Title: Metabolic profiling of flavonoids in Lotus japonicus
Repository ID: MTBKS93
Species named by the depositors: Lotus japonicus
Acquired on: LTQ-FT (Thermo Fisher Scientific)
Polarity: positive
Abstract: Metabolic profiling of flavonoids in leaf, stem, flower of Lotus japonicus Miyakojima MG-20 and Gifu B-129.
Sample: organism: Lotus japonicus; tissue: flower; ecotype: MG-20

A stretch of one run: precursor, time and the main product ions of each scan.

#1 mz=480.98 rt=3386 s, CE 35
439.07 (154)
439.98 (999)
441.11 (166)
457.44 (168)

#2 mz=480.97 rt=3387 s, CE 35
439.18 (161)
440.01 (999)
441.02 (183)
457.55 (141)

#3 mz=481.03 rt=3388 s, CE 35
439.21 (162)
440.00 (999)
441.11 (157)
457.59 (133)

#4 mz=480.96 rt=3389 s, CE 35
438.08 (416)
439.34 (196)
440.06 (999)
441.07 (172)
455.50 (61)
457.46 (183)

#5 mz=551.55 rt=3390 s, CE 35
210.20 (156)
211.20 (72)
324.22 (999)
325.23 (173)
389.69 (64)
412.23 (59)
438.33 (248)
494.77 (190)
495.45 (126)
542.30 (60)

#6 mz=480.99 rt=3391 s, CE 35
438.05 (281)
439.06 (134)
440.03 (999)
441.06 (162)
456.83 (51)
457.67 (145)

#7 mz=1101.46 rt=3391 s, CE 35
485.35 (110)
486.26 (86)
607.25 (78)
647.32 (202)
665.28 (999)
666.26 (170)
892.37 (145)
1043.39 (346)
1083.53 (227)
1084.64 (86)

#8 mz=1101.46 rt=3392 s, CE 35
485.33 (125)
607.30 (142)
647.32 (225)
648.34 (84)
665.29 (999)
666.38 (225)
892.33 (182)
1043.44 (414)
1083.55 (210)
1084.57 (89)

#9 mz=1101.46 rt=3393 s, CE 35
485.33 (112)
486.30 (103)
607.35 (91)
647.35 (237)
665.27 (999)
666.36 (168)
892.38 (115)
1043.36 (386)
1083.58 (215)
1084.64 (92)

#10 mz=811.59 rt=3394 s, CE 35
666.11 (143)
680.09 (627)
681.11 (124)
722.39 (90)
723.17 (128)
736.43 (999)
737.09 (692)
788.10 (242)
793.20 (87)
801.91 (174)

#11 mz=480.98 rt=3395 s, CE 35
438.17 (511)
439.37 (200)
440.10 (999)
441.00 (102)
455.68 (58)
457.40 (159)

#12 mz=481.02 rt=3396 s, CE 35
438.02 (269)
439.21 (178)
440.00 (999)
441.00 (156)
455.63 (42)
457.36 (185)

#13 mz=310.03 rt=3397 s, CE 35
202.03 (134)
203.97 (209)
244.03 (280)
245.07 (214)
246.04 (636)
247.02 (214)
267.99 (545)
281.11 (180)
282.02 (999)
283.00 (123)

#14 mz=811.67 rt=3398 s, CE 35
666.60 (60)
680.07 (420)
681.13 (132)
722.43 (73)
723.33 (77)
736.59 (999)
737.61 (230)
787.83 (101)
788.53 (123)
801.74 (120)

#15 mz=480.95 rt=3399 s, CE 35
438.03 (50)
439.19 (174)
440.03 (999)
440.99 (175)
457.52 (143)

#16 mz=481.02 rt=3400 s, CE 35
438.12 (523)
439.37 (215)
440.04 (999)
441.09 (163)
455.63 (64)
457.56 (152)

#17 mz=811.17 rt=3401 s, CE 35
437.98 (101)
680.08 (435)
681.06 (70)
722.37 (115)
723.00 (78)
736.55 (999)
737.51 (214)
788.05 (150)
793.64 (63)
801.76 (72)

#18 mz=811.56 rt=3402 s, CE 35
665.85 (99)
680.03 (647)
680.95 (150)
722.67 (178)
736.29 (882)
737.02 (999)
737.96 (123)
788.10 (213)
793.96 (92)
801.71 (144)

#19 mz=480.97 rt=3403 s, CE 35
438.12 (509)
439.32 (171)
440.08 (999)
441.04 (118)
455.68 (67)
457.42 (160)

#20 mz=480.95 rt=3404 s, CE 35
438.18 (576)
439.39 (178)
440.11 (999)
441.00 (86)
455.53 (79)
457.50 (139)

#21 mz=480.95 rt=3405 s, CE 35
437.95 (246)
438.99 (122)
439.94 (999)
440.98 (160)
457.45 (176)

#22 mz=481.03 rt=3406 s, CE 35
438.97 (109)
440.00 (999)
441.11 (155)
457.85 (148)

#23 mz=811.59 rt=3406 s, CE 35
438.02 (101)
680.04 (546)
681.08 (165)
722.59 (230)
736.34 (777)
737.11 (999)
788.10 (354)
793.16 (123)
801.81 (214)
802.56 (92)

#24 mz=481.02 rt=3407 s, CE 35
439.06 (134)
440.01 (999)
440.99 (151)
456.99 (75)
457.72 (103)

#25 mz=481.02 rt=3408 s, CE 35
438.13 (48)
439.24 (207)
439.99 (999)
440.98 (162)
456.75 (47)
457.59 (153)

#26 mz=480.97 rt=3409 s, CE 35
439.20 (164)
440.02 (999)
441.01 (150)
457.46 (195)

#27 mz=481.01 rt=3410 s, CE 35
438.03 (496)
438.99 (110)
439.99 (999)
440.96 (161)
455.67 (71)
457.56 (151)

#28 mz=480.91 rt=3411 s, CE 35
438.04 (148)
439.02 (128)
440.03 (999)
440.95 (182)
456.65 (41)
457.55 (155)

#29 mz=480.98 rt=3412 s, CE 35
437.96 (119)
438.97 (113)
439.96 (999)
440.99 (148)
457.53 (137)

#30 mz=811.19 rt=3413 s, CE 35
666.26 (96)
680.19 (368)
681.17 (70)
722.79 (102)
736.82 (999)
788.16 (133)
793.25 (57)
